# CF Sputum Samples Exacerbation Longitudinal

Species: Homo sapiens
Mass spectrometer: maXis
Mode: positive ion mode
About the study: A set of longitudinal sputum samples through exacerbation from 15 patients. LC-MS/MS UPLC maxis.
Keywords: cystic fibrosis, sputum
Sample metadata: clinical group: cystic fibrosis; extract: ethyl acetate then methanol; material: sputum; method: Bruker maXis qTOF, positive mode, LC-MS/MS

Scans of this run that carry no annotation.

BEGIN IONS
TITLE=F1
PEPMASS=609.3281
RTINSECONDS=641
150.130 8
158.963 9
174.113 9
177.083 10
197.978 8
200.953 100
202.051 9
226.954 18
228.961 11
230.938 8
268.955 13
270.974 9
336.927 20
374.244 8
428.272 9
606.893 8
607.358 11
609.330 82
END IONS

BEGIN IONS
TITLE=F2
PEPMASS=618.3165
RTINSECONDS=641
132.989 19
135.007 27
158.963 22
177.080 20
312.930 20
315.062 21
317.058 43
333.070 77
349.261 19
366.892 19
401.839 21
437.243 19
503.273 19
512.859 20
521.226 100
522.228 43
523.231 51
556.396 20
END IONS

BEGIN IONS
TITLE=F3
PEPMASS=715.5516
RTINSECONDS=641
90.975 17
129.988 14
200.953 15
226.954 39
265.956 14
270.985 14
309.994 16
339.291 17
386.180 15
404.917 22
575.500 16
581.339 16
635.843 14
638.762 14
647.561 100
648.567 37
649.570 20
713.427 14
END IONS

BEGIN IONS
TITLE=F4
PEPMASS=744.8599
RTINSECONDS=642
158.966 48
183.093 30
184.075 26
226.953 46
265.969 34
336.930 100
362.929 45
401.943 37
404.913 91
406.949 40
430.922 50
441.214 26
469.926 39
472.904 83
540.899 73
651.881 27
677.857 26
742.547 52
END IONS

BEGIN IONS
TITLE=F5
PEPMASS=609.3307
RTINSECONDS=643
95.083 12
106.950 13
135.003 24
158.971 16
198.982 11
200.954 61
226.955 11
249.158 11
265.951 13
268.957 14
270.979 30
323.238 11
336.928 18
339.910 11
404.922 13
448.901 12
503.912 12
609.331 100
END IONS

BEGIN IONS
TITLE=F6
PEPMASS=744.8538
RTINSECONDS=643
164.012 33
175.136 28
183.093 30
184.076 26
216.927 25
226.953 55
337.054 29
362.927 47
401.936 58
404.926 65
469.926 26
472.903 100
477.302 33
500.945 30
519.883 33
540.882 40
608.873 35
610.915 25
END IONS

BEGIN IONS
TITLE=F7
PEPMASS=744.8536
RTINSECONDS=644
226.952 75
227.959 58
243.948 51
265.972 59
270.987 99
291.123 55
336.929 86
338.972 62
430.917 66
432.922 55
469.922 81
472.903 100
474.938 81
488.898 62
498.898 52
598.864 56
608.045 53
669.798 67
END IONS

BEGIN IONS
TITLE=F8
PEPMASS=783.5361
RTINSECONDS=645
129.986 47
158.966 37
175.039 34
177.159 33
184.075 100
200.947 30
226.952 78
308.762 29
336.928 61
401.935 37
446.898 33
580.787 30
597.486 30
637.540 35
647.566 94
648.567 70
685.552 33
780.877 35
END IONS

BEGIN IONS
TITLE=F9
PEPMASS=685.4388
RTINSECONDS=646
158.968 29
223.096 20
226.958 61
270.984 27
273.134 20
277.921 20
297.154 20
325.169 26
335.263 27
338.957 29
401.939 19
408.151 24
421.912 23
535.269 26
664.790 20
682.726 20
683.428 44
685.431 100
END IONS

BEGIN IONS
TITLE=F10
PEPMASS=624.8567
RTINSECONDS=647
158.963 48
159.974 26
200.957 30
216.923 47
226.955 100
230.925 28
284.831 29
312.301 28
313.149 30
340.354 27
352.930 30
414.334 28
430.090 32
436.894 27
530.849 34
603.421 27
621.353 27
622.026 27
END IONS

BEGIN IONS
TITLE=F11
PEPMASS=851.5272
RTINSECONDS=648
150.127 28
158.966 73
161.015 26
184.079 38
189.141 26
226.952 100
270.117 28
371.036 26
398.872 38
401.955 36
404.913 38
430.926 29
433.029 26
465.237 30
489.087 29
642.838 29
847.631 35
848.645 38
END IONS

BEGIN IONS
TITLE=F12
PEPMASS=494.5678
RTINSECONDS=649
159.962 13
197.081 10
216.037 11
222.909 18
226.951 10
252.875 10
270.130 15
273.190 14
283.118 15
319.172 11
334.210 12
352.878 11
357.153 18
382.875 11
447.010 11
491.308 15
492.310 13
494.570 100
END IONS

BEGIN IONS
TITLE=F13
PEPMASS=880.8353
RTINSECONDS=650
226.952 100
336.932 42
362.940 49
378.270 43
402.953 34
404.918 73
430.912 42
470.927 36
472.913 62
540.898 35
648.573 34
746.507 34
782.613 36
810.587 57
810.610 43
810.620 44
876.631 37
878.648 34
END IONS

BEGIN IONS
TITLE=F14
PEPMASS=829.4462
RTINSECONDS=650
158.964 49
184.076 36
226.927 35
226.954 100
227.962 40
243.942 55
253.148 30
284.912 33
381.291 30
420.887 73
430.915 44
489.145 66
489.898 31
510.842 31
529.067 35
636.812 31
825.532 31
829.440 80
END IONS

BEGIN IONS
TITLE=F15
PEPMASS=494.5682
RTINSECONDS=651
151.155 7
158.963 10
181.201 9
192.086 10
220.066 9
222.910 7
226.955 8
242.285 10
246.904 8
300.875 8
307.239 7
309.893 8
340.402 9
348.907 8
358.146 7
382.306 8
492.571 7
494.571 100
END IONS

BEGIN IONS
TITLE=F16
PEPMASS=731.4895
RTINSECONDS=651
132.093 23
137.129 22
151.143 24
158.965 16
183.090 27
200.966 16
216.927 19
226.954 43
265.967 28
270.981 32
298.917 17
310.930 16
339.290 26
483.855 22
516.336 20
589.574 26
716.966 17
731.487 100
END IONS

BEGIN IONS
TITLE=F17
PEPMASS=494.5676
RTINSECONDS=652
135.003 7
150.132 11
158.964 8
193.083 6
198.222 9
200.034 8
217.100 8
240.285 10
241.066 9
284.288 9
290.875 7
304.149 8
333.200 7
341.247 7
357.153 6
492.300 8
492.332 7
494.569 100
END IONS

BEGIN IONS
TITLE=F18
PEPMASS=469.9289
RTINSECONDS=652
123.040 27
129.989 100
132.043 21
135.005 28
158.960 52
197.978 23
218.934 34
242.115 26
265.959 31
266.966 22
266.989 22
331.121 22
333.930 20
335.190 23
352.953 25
424.450 27
425.250 25
467.539 47
END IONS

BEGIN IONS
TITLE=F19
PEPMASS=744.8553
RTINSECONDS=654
183.089 46
184.075 71
197.083 32
200.949 100
226.953 99
265.964 43
270.977 79
294.938 30
336.925 88
337.931 29
362.920 49
404.921 95
459.979 27
492.862 39
493.127 28
624.248 30
697.049 28
744.854 32
END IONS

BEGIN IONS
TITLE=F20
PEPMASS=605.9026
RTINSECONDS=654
132.996 18
197.973 39
200.952 100
226.955 68
265.275 21
265.967 39
266.095 24
298.931 20
300.167 21
348.272 26
367.185 27
405.105 21
421.822 21
501.413 23
516.467 26
538.839 22
572.348 23
603.412 28
END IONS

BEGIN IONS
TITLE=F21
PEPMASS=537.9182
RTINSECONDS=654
129.988 100
158.963 26
193.083 28
193.128 31
197.978 31
198.965 32
200.953 52
226.954 41
236.147 31
254.289 28
265.965 54
282.291 29
389.123 30
401.348 30
473.314 25
492.551 72
494.529 31
530.780 30
END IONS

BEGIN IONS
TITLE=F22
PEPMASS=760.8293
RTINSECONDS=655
124.993 17
158.964 38
177.093 21
183.088 100
184.073 21
188.181 19
200.951 26
216.920 39
217.925 20
226.954 84
270.981 17
352.901 60
362.926 27
404.918 18
420.890 31
542.866 18
638.832 18
717.467 19
END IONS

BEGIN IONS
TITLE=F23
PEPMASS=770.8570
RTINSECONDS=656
164.009 11
183.089 35
184.078 17
195.002 10
226.953 100
277.984 10
294.939 36
305.981 10
309.140 12
323.109 12
329.248 10
362.929 97
420.886 13
430.916 30
432.897 11
498.926 10
503.889 11
768.557 13
END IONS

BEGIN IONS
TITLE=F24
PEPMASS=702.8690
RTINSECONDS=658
158.965 8
184.074 17
226.953 100
227.961 5
244.960 5
294.938 17
337.271 8
339.293 6
362.931 29
363.936 5
364.249 4
435.057 5
513.427 4
549.806 5
562.544 4
619.430 4
661.438 5
700.581 7
END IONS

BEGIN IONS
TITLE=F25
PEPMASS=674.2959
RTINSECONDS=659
122.102 27
136.103 18
174.132 18
200.952 65
226.952 30
242.945 23
265.961 41
268.963 18
336.926 39
351.149 20
352.186 22
358.892 20
401.947 31
404.908 18
495.588 18
511.918 20
527.333 25
674.287 100
END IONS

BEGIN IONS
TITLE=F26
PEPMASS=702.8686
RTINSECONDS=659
97.067 5
158.965 20
164.147 6
184.074 16
226.953 100
228.959 6
245.231 5
294.941 12
338.276 9
339.288 8
339.326 5
362.927 29
363.918 5
364.272 5
430.922 12
564.391 5
631.519 5
699.586 9
END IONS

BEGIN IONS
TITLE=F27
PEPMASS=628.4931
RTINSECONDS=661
150.130 5
200.951 9
217.928 6
226.952 16
227.953 6
311.299 6
352.885 6
356.164 6
361.279 6
375.959 5
431.180 6
497.423 5
538.830 5
560.505 100
561.513 25
562.520 8
593.873 8
613.480 8
END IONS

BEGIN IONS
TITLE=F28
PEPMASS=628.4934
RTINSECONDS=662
129.995 13
158.961 17
163.037 11
200.952 16
214.011 10
226.954 18
277.182 11
298.916 12
307.127 12
336.923 12
354.896 11
362.923 11
429.995 15
474.324 10
560.505 100
561.432 11
561.506 51
625.624 16
END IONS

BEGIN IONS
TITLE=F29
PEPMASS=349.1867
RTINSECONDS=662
221.130 30
233.120 18
261.155 21
300.895 15
301.182 18
337.197 15
347.215 27
347.255 16
349.184 100
END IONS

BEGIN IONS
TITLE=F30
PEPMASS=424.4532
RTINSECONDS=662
137.054 12
140.959 19
144.932 16
165.089 14
172.167 25
204.919 17
221.930 11
224.893 17
240.927 16
300.882 17
307.145 11
325.327 17
355.143 14
357.149 16
367.201 13
418.501 11
422.324 16
424.456 100
END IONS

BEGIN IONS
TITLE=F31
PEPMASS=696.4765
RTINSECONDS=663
120.967 17
158.964 20
197.984 17
200.959 22
201.969 19
216.925 23
226.951 94
227.959 18
259.088 21
272.244 20
288.883 18
309.269 17
336.919 18
434.883 20
560.500 100
561.509 28
693.480 18
693.627 19
END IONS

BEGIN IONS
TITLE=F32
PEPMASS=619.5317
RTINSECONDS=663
90.975 11
115.076 13
158.964 19
176.070 10
200.951 16
226.949 19
239.967 10
291.232 12
311.296 11
336.927 11
370.875 11
405.217 12
413.253 10
511.472 11
573.263 10
616.170 11
616.476 12
619.531 100
END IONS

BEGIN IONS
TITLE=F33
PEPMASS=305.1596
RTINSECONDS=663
91.055 100
92.055 42
106.071 34
126.979 43
212.242 85
213.243 66
267.064 55
275.154 25
288.160 34
303.157 28
END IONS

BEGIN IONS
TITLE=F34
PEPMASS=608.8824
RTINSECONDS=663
129.987 47
135.002 39
135.104 21
150.122 22
158.966 46
162.098 21
197.980 26
200.954 74
226.953 100
270.980 26
308.119 24
336.935 44
355.077 30
398.868 26
401.149 22
402.845 33
403.261 20
606.398 22
END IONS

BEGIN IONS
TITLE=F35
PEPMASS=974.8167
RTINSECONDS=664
158.959 27
200.959 26
235.918 32
265.966 36
352.112 27
430.920 100
453.348 27
498.902 69
498.907 92
500.896 26
537.906 31
560.516 28
566.888 31
619.524 80
634.874 33
702.860 27
795.302 28
908.530 31
END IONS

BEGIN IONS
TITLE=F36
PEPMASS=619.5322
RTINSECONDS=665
104.112 7
125.135 8
158.966 9
167.072 7
200.952 8
242.918 8
249.186 7
270.994 7
298.923 7
331.321 7
336.928 9
345.229 7
372.874 8
506.856 7
532.258 8
570.502 7
583.760 7
619.530 100
END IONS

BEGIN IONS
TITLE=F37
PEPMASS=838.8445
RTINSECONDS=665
150.131 10
225.113 10
226.955 47
242.921 11
294.947 31
362.928 71
364.939 11
430.918 100
431.931 18
498.903 35
566.896 21
566.952 10
670.794 12
703.653 10
771.467 11
772.540 11
774.538 10
835.667 12
END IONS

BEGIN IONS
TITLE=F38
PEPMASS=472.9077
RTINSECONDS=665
123.040 18
129.989 22
135.002 100
140.952 20
200.952 41
202.989 21
204.073 18
224.973 6
243.085 15
258.943 15
265.953 21
270.971 4
407.143 11
422.820 16
471.182 4
471.286 14
471.337 28
471.370 14
END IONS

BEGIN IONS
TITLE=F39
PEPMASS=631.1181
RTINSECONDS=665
136.110 11
137.115 15
158.967 32
165.051 9
167.069 10
200.949 11
203.037 9
226.953 100
294.933 15
298.903 12
357.156 9
494.361 10
498.894 12
585.574 9
628.392 10
629.382 11
629.565 11
631.115 31
END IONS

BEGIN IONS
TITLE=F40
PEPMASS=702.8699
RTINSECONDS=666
158.964 23
177.112 6
184.072 9
205.061 6
226.953 100
227.957 9
231.152 6
294.939 18
294.980 8
337.281 8
339.290 11
362.926 21
401.265 6
430.914 14
542.893 6
585.030 6
591.417 6
619.540 9
END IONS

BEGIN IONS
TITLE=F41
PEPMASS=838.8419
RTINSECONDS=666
158.965 36
159.969 15
184.079 15
226.954 90
241.051 16
294.942 17
295.951 15
309.213 14
362.930 100
394.886 16
430.916 66
498.902 67
558.327 18
566.891 17
570.897 19
632.225 15
655.565 19
833.977 15
END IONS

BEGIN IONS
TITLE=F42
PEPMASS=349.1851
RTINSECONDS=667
76.909 4
184.073 35
203.040 35
262.265 28
299.141 27
322.051 4
349.187 100
END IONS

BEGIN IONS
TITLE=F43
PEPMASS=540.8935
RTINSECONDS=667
116.056 18
123.040 17
129.990 16
130.994 17
135.000 18
158.960 36
200.952 100
209.113 18
226.955 42
265.961 17
270.989 34
298.907 16
332.884 19
338.375 17
380.949 15
382.365 20
483.531 16
494.569 19
END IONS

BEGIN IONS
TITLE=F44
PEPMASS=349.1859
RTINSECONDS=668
129.988 28
135.046 21
175.036 25
177.083 17
229.142 23
303.133 19
306.131 24
333.153 22
349.189 100
END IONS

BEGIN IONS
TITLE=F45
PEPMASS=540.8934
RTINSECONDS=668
129.992 18
135.004 69
158.964 20
167.007 23
200.952 100
201.947 22
202.962 30
226.956 18
249.111 21
268.947 21
270.981 40
282.321 21
309.080 20
365.083 22
452.374 18
493.569 37
495.539 39
538.546 29
END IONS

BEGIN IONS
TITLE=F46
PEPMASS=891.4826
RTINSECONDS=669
129.990 10
150.127 8
158.963 27
226.952 100
227.961 8
268.944 8
294.938 16
383.163 9
481.145 8
570.881 8
577.335 10
595.872 8
619.531 11
755.805 8
779.826 9
802.767 9
807.556 10
822.619 9
END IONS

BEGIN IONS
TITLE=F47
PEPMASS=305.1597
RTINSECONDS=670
91.055 25
92.055 10
129.990 23
132.989 24
204.164 21
212.238 26
213.241 26
245.106 22
260.126 21
268.295 30
275.158 19
288.227 25
305.160 100
END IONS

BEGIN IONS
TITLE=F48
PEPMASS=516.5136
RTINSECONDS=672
107.965 31
151.126 60
158.963 100
174.944 64
175.047 35
175.840 21
175.948 61
177.009 34
202.991 32
226.952 48
243.942 50
332.125 53
385.195 48
398.880 34
420.866 14
475.117 44
500.495 38
516.519 91
END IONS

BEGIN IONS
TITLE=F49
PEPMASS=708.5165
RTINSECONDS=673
200.956 3
226.955 13
281.933 4
495.268 12
496.267 7
514.893 4
551.334 31
552.337 16
553.333 4
607.396 68
608.399 27
609.395 4
609.401 6
611.943 4
663.257 3
663.458 100
664.461 37
665.465 12
END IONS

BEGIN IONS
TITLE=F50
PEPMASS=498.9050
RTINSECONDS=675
90.976 7
158.965 100
158.996 9
159.964 9
161.024 8
226.953 51
227.956 11
304.958 7
318.003 8
356.093 8
360.141 8
371.047 7
404.845 7
495.576 20
496.332 12
496.581 24
497.335 8
497.397 8
END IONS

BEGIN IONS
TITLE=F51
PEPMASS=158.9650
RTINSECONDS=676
104.051 63
105.075 60
106.067 32
118.065 44
145.078 100
146.081 50
END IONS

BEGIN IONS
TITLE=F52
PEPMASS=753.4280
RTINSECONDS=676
146.001 5
164.009 5
226.951 16
362.937 5
412.909 6
435.896 6
502.911 5
532.841 5
619.534 13
620.531 5
685.439 100
686.446 44
687.247 5
687.442 23
688.437 5
704.472 5
707.496 7
726.470 6
END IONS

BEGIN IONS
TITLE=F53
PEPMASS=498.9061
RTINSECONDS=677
158.966 100
159.968 12
162.940 5
200.949 5
215.064 6
226.953 49
228.958 5
229.117 5
230.929 5
268.330 5
294.935 5
298.924 5
301.220 5
366.911 5
457.349 5
459.245 5
495.572 16
496.578 17
END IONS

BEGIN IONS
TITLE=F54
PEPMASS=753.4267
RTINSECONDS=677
164.012 12
173.017 10
184.074 11
216.919 9
226.953 24
344.930 10
361.279 11
390.290 8
619.534 15
620.529 10
685.439 100
686.443 41
687.448 11
709.374 11
710.391 8
711.391 11
712.390 8
751.583 10
END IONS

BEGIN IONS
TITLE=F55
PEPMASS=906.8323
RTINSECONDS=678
158.969 29
226.953 35
241.171 17
242.288 23
265.975 18
362.928 83
363.940 18
430.917 72
431.923 21
464.892 20
498.913 100
500.908 28
515.093 21
566.894 66
634.890 22
637.957 17
750.785 18
790.734 18
END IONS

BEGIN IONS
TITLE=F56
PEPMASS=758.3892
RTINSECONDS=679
135.003 28
183.090 100
184.072 32
184.095 31
226.955 91
265.964 54
265.973 35
337.190 35
352.900 91
352.934 30
362.939 34
431.922 29
489.898 37
619.535 60
660.855 30
755.443 45
756.506 31
758.397 100
END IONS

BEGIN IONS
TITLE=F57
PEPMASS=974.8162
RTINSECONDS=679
107.971 24
135.053 20
226.953 65
227.962 26
237.158 18
309.136 23
362.927 27
430.915 100
431.924 18
498.910 32
566.900 42
632.651 22
634.895 57
702.863 19
760.413 18
771.346 19
906.521 18
953.745 19
END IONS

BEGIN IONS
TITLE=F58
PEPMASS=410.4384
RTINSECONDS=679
139.077 32
150.126 32
158.156 61
158.941 7
200.952 21
251.261 31
301.147 25
309.206 32
371.170 32
410.438 100
END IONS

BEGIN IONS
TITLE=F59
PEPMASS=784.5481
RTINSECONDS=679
68.081 22
122.098 100
123.092 24
124.089 22
129.990 21
183.088 38
184.075 33
226.954 45
239.025 25
243.945 22
310.933 27
446.903 29
466.867 36
579.527 22
607.404 28
663.440 30
664.449 40
782.523 22
END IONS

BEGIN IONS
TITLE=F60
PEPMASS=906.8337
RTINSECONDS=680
184.071 15
226.952 38
243.945 16
244.228 15
270.968 14
362.930 27
363.936 20
367.174 14
430.915 100
443.910 17
459.889 15
498.906 69
577.397 18
634.889 28
642.883 16
704.963 15
705.603 15
710.278 14
END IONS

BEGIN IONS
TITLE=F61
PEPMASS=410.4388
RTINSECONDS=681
98.921 28
110.099 16
123.040 25
140.959 27
150.125 21
158.157 32
183.062 28
203.108 27
235.136 26
259.280 27
279.113 25
343.129 33
348.157 28
371.235 15
388.895 17
410.435 100
END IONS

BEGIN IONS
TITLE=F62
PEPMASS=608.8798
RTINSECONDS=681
127.113 11
129.989 20
132.987 10
158.963 16
200.953 100
209.013 12
221.968 11
226.951 31
265.177 11
265.958 25
265.982 12
268.939 10
270.978 24
287.083 11
336.932 43
402.837 13
449.311 14
606.543 18
END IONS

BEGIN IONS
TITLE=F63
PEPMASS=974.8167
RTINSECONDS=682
146.983 20
226.955 50
265.962 32
283.285 24
291.208 18
362.929 48
430.918 100
498.900 53
499.908 25
566.894 67
567.902 23
569.946 35
582.881 20
632.641 19
634.661 30
634.881 24
838.833 21
865.231 22
END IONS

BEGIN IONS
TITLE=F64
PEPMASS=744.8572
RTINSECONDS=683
120.972 28
135.001 21
158.964 100
184.073 22
195.007 28
200.955 51
226.952 66
239.964 25
265.967 40
266.972 27
333.934 21
336.931 97
362.929 31
379.921 21
404.918 44
437.202 22
478.895 23
545.489 24
END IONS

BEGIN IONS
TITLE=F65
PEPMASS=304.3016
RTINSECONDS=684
91.055 57
154.942 7
204.178 48
212.237 74
213.014 48
290.177 70
302.146 47
304.301 100
END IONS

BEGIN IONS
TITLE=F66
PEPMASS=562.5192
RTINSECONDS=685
123.093 19
150.125 18
158.970 19
224.910 23
226.952 60
241.926 20
295.059 19
298.181 22
310.899 18
313.163 20
319.232 18
338.920 19
355.188 21
357.151 20
434.874 18
529.808 26
560.407 24
562.521 100
END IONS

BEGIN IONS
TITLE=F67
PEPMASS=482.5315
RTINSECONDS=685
113.131 16
116.056 14
158.969 13
210.053 18
226.255 23
230.249 13
230.925 10
240.273 10
254.286 20
263.127 11
296.332 10
324.158 17
329.248 14
426.428 11
438.472 10
464.517 35
465.527 12
482.534 100
END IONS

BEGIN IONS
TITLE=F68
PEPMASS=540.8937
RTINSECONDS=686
123.042 13
129.985 18
135.003 23
158.972 20
200.955 100
226.953 32
235.094 13
241.264 14
256.260 13
265.973 20
266.283 37
282.274 14
284.297 41
366.930 14
393.217 14
488.872 14
492.569 16
538.673 15
END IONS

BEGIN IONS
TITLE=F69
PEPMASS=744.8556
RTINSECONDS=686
197.970 23
200.954 39
200.995 28
226.953 68
265.969 24
294.007 23
336.928 73
338.935 26
362.927 32
401.941 35
404.923 37
469.928 29
471.083 25
472.906 100
474.955 40
540.896 46
658.157 24
718.881 25
END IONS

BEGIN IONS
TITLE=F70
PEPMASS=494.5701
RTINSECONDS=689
150.127 6
158.964 8
223.090 4
223.983 4
226.954 6
261.914 4
270.322 9
300.964 4
310.906 5
321.130 5
334.873 4
340.986 5
362.885 5
381.307 4
382.310 4
455.312 4
479.387 5
494.568 100
END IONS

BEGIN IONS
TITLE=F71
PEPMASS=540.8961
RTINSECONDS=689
129.988 21
132.989 18
135.003 31
158.965 13
197.979 15
200.954 100
200.980 16
201.949 13
202.991 15
217.112 20
221.083 15
226.958 15
265.962 13
270.979 21
283.158 15
464.540 16
522.523 14
538.591 16
END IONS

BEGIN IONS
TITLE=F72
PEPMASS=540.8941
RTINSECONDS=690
129.987 38
135.005 40
158.968 21
197.976 33
200.845 19
200.954 100
206.906 19
226.951 24
240.270 21
254.279 18
265.962 21
270.925 19
270.982 34
273.154 26
282.332 21
359.002 22
464.287 24
538.434 21
END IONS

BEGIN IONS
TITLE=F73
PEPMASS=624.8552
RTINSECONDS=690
129.990 24
158.964 27
175.099 29
200.954 54
216.923 41
219.001 26
226.952 100
270.974 25
282.308 54
341.177 31
352.911 24
366.907 30
411.354 26
423.221 29
430.910 25
621.417 31
622.032 29
622.599 32
END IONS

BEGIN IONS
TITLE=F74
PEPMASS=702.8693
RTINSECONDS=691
158.965 18
184.076 7
186.074 5
216.918 5
226.953 100
227.953 11
229.907 4
242.927 4
244.960 4
294.943 11
361.309 4
362.926 34
363.924 7
430.916 8
447.913 5
457.826 4
498.898 4
638.782 4
END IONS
